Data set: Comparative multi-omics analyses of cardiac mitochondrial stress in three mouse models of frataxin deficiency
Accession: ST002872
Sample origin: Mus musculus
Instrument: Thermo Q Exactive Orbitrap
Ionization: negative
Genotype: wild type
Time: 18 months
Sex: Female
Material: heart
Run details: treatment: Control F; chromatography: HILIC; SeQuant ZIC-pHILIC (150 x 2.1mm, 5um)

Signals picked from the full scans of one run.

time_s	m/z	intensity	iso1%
541	344.072	2.8e4	-
541	281.051	2.8e4	-
541	263.035	2.1e4	-
541	187.015	1.9e4	-
541	277.144	1.8e4	-
542	262.069	1.2e5	-
542	187.010	9.1e4	-
542	272.054	5.1e4	-
542	219.992	3.8e4	-
542	196.025	3.5e4	-
542	294.083	3.2e4	-
542	248.034	2.7e4	-
542	138.039	2.2e4	-
542	83.014	2.0e4	-
542	195.041	1.7e4	-
543	270.102	9.6e4	-
543	338.056	6.2e4	-
543	456.995	5.7e4	-
543	420.058	4.4e4	-
543	322.078	3.2e4	-
543	132.868	3.0e4	-
543	219.014	2.1e4	-
543	234.020	2.0e4	-
544	374.992	1.2e5	-
544	381.009	1.0e5	-
544	359.014	9.3e4	23
544	135.031	8.1e4	-
544	181.085	6.5e4	-
544	242.052	4.2e4	-
544	284.990	3.6e4	-
544	150.042	3.0e4	-
544	538.998	2.7e4	-
544	110.001	2.7e4	-
544	238.025	2.6e4	-
544	176.056	2.4e4	-
544	188.035	2.2e4	-
544	183.041	2.0e4	-
544	139.023	1.9e4	-
544	244.985	1.9e4	-
544	285.026	1.9e4	-
546	98.967	9.6e4	-
546	146.063	5.2e4	-
546	138.023	4.8e4	-
546	172.958	4.5e4	-
546	208.934	3.9e4	-
546	159.077	3.7e4	-
546	463.012	2.7e4	-
546	294.047	2.5e4	-
546	121.039	2.4e4	-
546	79.957	2.3e4	-
546	117.929	2.3e4	-
546	257.019	2.1e4	-
547	132.982	5.9e4	-
547	83.025	5.5e4	-
547	441.017	4.3e4	-
547	180.151	3.9e4	-
547	100.961	3.7e4	-
547	365.031	3.7e4	-
547	112.023	3.6e4	-
547	256.996	3.3e4	-
547	305.023	2.5e4	-
547	168.041	2.4e4	-
547	106.981	2.2e4	-
547	338.998	2.0e4	-
548	283.028	1.1e5	21
548	89.047	9.6e4	-
548	170.833	9.2e4	-
548	223.020	8.0e4	-
548	172.830	4.9e4	-
548	135.945	3.7e4	-
548	125.900	3.4e4	-
548	94.981	3.1e4	-
548	143.021	3.0e4	-
548	111.028	2.5e4	-
548	523.020	2.4e4	-
548	119.030	2.3e4	-
548	112.981	2.1e4	-
549	116.972	1.5e5	-
549	209.969	5.3e4	-
549	219.007	4.2e4	-
549	125.991	3.7e4	-
549	317.018	3.6e4	-
549	116.043	2.9e4	-
549	175.072	2.9e4	-
549	94.925	2.8e4	-
549	218.999	2.3e4	-
549	198.077	1.8e4	-
549	197.045	1.7e4	-
550	194.955	5.5e4	-
550	118.969	5.2e4	-
550	92.928	4.3e4	-
550	278.088	3.9e4	-
550	300.009	3.1e4	-
550	124.988	2.3e4	-
550	140.072	1.8e4	-
550	181.009	1.8e4	-
552	168.836	6.3e4	-
552	177.032	3.1e4	-
552	154.993	2.2e4	-
552	216.992	2.2e4	-
552	145.066	2.0e4	-
552	201.088	2.0e4	-
552	128.072	1.9e4	-
553	192.958	1.5e5	-
553	157.062	8.8e4	-
553	176.981	5.8e4	-
553	234.098	3.2e4	-
553	83.014	1.8e4	-
554	168.078	9.4e4	-
554	119.947	9.2e4	-
554	167.035	7.4e4	-
554	274.962	4.5e4	-
554	139.999	3.3e4	-
554	182.950	3.1e4	-
554	121.944	3.0e4	-
554	178.978	2.8e4	-
554	206.994	2.5e4	-
554	211.134	2.5e4	-
554	149.010	2.1e4	-
554	195.010	1.9e4	-
554	169.025	1.8e4	-
554	89.031	1.7e4	-
555	158.045	6.9e4	-
555	145.062	6.9e4	-
555	108.997	4.4e4	-
555	172.098	2.4e4	-
555	137.010	2.1e4	-
555	479.031	1.8e4	-
557	193.013	5.7e4	-
557	150.001	4.8e4	-
557	220.032	4.3e4	-
557	164.994	3.3e4	-
557	88.910	2.5e4	-
557	140.010	2.2e4	-
558	173.093	1.3e5	-
558	132.030	1.2e5	-
558	253.031	2.5e4	-
558	109.008	2.4e4	-
558	177.034	2.0e4	-
559	315.026	3.8e4	-
559	97.004	3.5e4	-
559	158.034	2.6e4	-
559	135.056	1.8e4	-
559	144.981	1.8e4	-
559	218.999	1.6e4	-
559	211.036	1.5e4	-
560	171.066	1.2e5	-
560	190.072	1.1e5	-
560	239.040	9.6e4	-
560	114.031	9.1e4	-
560	103.015	1.9e4	-
560	144.038	1.6e4	-
562	156.005	1.4e5	-
562	182.075	4.5e4	-
562	148.015	3.0e4	-
562	125.900	3.0e4	-
562	173.057	2.3e4	-
562	89.015	1.9e4	-
562	110.044	1.8e4	-
562	179.071	1.6e4	-
562	145.025	1.5e4	-
562	171.077	1.5e4	-
563	214.996	4.8e4	-
563	150.001	4.6e4	-
563	177.048	2.7e4	-
564	417.571	4.3e4	-
564	397.029	3.5e4	-
564	321.043	3.5e4	-
564	159.041	3.1e4	-
564	109.008	2.3e4	-
564	292.031	2.2e4	-
564	136.015	2.1e4	-
564	220.082	2.1e4	-
564	246.981	1.7e4	-
565	241.093	2.7e4	-
565	138.028	2.0e4	-
565	316.116	2.0e4	-
565	191.035	1.9e4	-
565	228.009	1.6e4	-
565	174.019	1.6e4	-
567	135.031	6.5e4	-
567	420.144	3.5e4	-
567	242.014	2.2e4	-
567	165.055	2.1e4	-
568	282.119	5.8e4	-
568	168.033	2.1e4	-
568	258.984	2.1e4	-
568	205.083	1.8e4	-
568	245.043	1.6e4	-
569	143.991	5.5e4	-
569	219.977	4.2e4	-
569	320.093	2.7e4	-
571	116.934	5.6e4	-
571	345.115	5.2e4	-
571	383.114	4.5e4	-
572	318.096	7.0e4	-
572	115.023	2.1e4	-
572	181.009	1.9e4	-
572	162.056	1.8e4	-
572	112.012	1.6e4	-
573	130.042	4.7e4	-
573	175.072	3.6e4	-
573	196.029	3.3e4	-
573	342.140	2.6e4	-
573	209.066	1.8e4	-
574	150.001	5.5e4	-
574	109.008	2.4e4	-
574	284.267	2.3e4	-
574	439.584	1.9e4	-
574	144.045	1.8e4	-
576	164.039	8.7e4	-
576	204.088	2.6e4	-
576	235.953	2.3e4	-
576	266.006	2.2e4	-
576	356.964	2.1e4	-
576	195.066	1.7e4	-
576	186.041	1.5e4	-
577	277.047	2.5e4	-
577	280.022	2.0e4	-
577	301.980	1.9e4	-
577	118.030	1.7e4	-
578	253.003	2.3e4	-
578	125.044	2.1e4	-
579	302.073	5.2e4	-
579	125.900	4.0e4	-
579	146.082	2.0e4	-
579	118.005	1.9e4	-
581	135.031	7.2e4	-
581	136.891	6.5e4	-
581	806.130	5.7e4	-
581	357.078	3.6e4	-
581	330.060	3.0e4	-
581	135.895	2.9e4	-
582	391.571	5.8e4	-
582	130.042	5.2e4	-
582	204.030	2.6e4	-
582	175.051	2.2e4	-
582	269.248	1.7e4	-
582	168.041	1.7e4	-
583	275.054	4.6e4	-
583	370.068	3.0e4	-
583	193.035	2.0e4	-
584	398.119	2.2e4	-
584	119.039	2.0e4	-
584	187.015	1.7e4	-
586	163.061	6.5e4	-
586	112.987	5.5e4	-
586	162.041	3.4e4	-
586	190.026	2.4e4	-
586	109.008	2.3e4	-
586	112.990	1.8e4	-
586	201.077	1.7e4	-
587	187.097	1.5e5	-
587	215.039	1.3e5	-
587	188.021	1.2e5	-
587	274.177	1.0e5	-
587	89.003	3.6e4	-
587	319.091	3.0e4	-
587	308.116	3.0e4	-
587	135.056	1.6e4	-
588	192.051	1.1e5	-
588	211.039	9.8e4	-
588	285.076	5.8e4	-
588	88.036	4.4e4	-
588	436.165	4.3e4	-
588	545.253	4.1e4	-
588	203.104	3.9e4	-
588	190.018	3.8e4	-
588	540.216	3.7e4	-
588	454.240	3.5e4	-
588	114.029	2.6e4	-
588	245.043	2.2e4	-
588	144.981	2.1e4	-
588	128.072	2.0e4	-
588	183.102	1.9e4	-
589	310.115	6.3e4	-
589	294.069	5.0e4	-
589	211.084	4.8e4	-
589	194.046	2.7e4	-
589	554.210	2.6e4	-
589	157.033	2.1e4	-
591	172.061	3.4e4	-
591	199.097	2.5e4	-
591	89.030	2.2e4	-
591	181.025	2.1e4	-
591	144.038	2.0e4	-
592	292.072	1.3e5	-
592	239.115	1.2e5	-
592	911.440	4.2e4	-
592	414.170	3.9e4	-
592	134.036	3.4e4	-
592	234.062	3.1e4	-
592	153.067	2.5e4	-
593	288.051	1.3e5	-
593	649.303	1.0e5	-
593	430.147	7.3e4	-
593	284.117	7.1e4	-
593	676.321	4.1e4	-
593	780.372	4.0e4	-
593	185.154	2.5e4	-
593	213.067	2.3e4	-
594	586.095	8.7e4	26
594	786.411	7.9e4	-
594	359.099	7.3e4	-
594	291.027	4.3e4	-
594	518.234	4.3e4	-
594	238.050	4.0e4	-
594	139.040	4.0e4	-
594	192.066	3.3e4	-
594	129.859	3.3e4	-
594	164.028	2.3e4	-
594	130.074	2.3e4	-
594	299.087	2.0e4	-
594	195.066	1.9e4	-
595	89.037	1.2e5	-
595	190.072	1.1e5	-
595	300.039	6.5e4	-
595	189.040	4.2e4	-
595	254.034	3.7e4	-
595	218.031	3.6e4	-
595	559.247	3.4e4	-
595	87.045	2.7e4	-
595	160.040	2.7e4	-
595	141.980	2.3e4	-
597	130.069	1.3e5	-
597	206.030	1.2e5	-
597	189.088	7.8e4	-
597	112.047	5.8e4	-
597	265.104	5.0e4	-
597	212.023	4.0e4	-
597	114.029	3.2e4	-
597	235.093	3.0e4	-
597	132.038	2.7e4	-
597	169.098	2.7e4	-
597	290.088	2.3e4	-
598	137.986	1.6e5	-
598	228.064	1.1e5	-
598	199.170	5.3e4	-
598	917.479	4.0e4	-
598	177.092	2.4e4	-
598	143.054	1.9e4	-
599	112.047	9.3e4	-
599	311.109	5.0e4	-
599	161.056	4.0e4	-
599	122.072	2.8e4	-
600	262.128	6.9e4	-
600	690.316	5.9e4	-
600	97.028	5.6e4	-
600	272.074	5.1e4	-
600	148.033	4.5e4	-
600	159.030	4.2e4	-
600	89.002	4.1e4	-
600	283.068	3.9e4	-
600	158.939	3.6e4	-
600	283.030	3.6e4	-
600	166.062	3.5e4	-
600	125.045	2.8e4	-
600	196.025	2.6e4	-
601	200.023	6.1e4	-
601	315.087	5.5e4	-
601	299.105	4.6e4	-
601	198.049	3.5e4	-
601	220.094	3.3e4	-
601	325.125	3.2e4	-
601	187.061	2.8e4	-
603	112.047	1.6e5	-
603	359.150	1.5e5	-
603	916.477	1.1e5	-
603	118.046	7.7e4	-
603	154.026	5.1e4	-
603	490.220	4.1e4	-
603	96.020	4.1e4	-
603	158.057	3.0e4	-
603	199.134	2.3e4	-
604	169.007	1.1e5	-
604	311.129	7.8e4	-
604	88.018	7.2e4	-
604	125.900	4.4e4	-
604	125.047	3.9e4	-
604	118.085	3.1e4	-
604	150.042	3.0e4	-
605	249.120	8.5e4	-
605	180.059	7.0e4	-
605	174.041	6.1e4	-
605	108.020	5.3e4	-
605	292.067	3.9e4	-
605	119.048	3.5e4	-
605	162.077	3.1e4	-
605	144.992	3.0e4	-
605	154.113	2.7e4	-
605	202.083	2.6e4	-
605	154.993	2.6e4	-
605	416.201	2.4e4	-
605	108.996	2.4e4	-
605	136.015	2.1e4	-
606	209.066	1.5e5	-
606	72.009	1.3e5	-
606	173.009	1.1e5	-
606	148.061	8.0e4	-
606	366.108	7.0e4	-
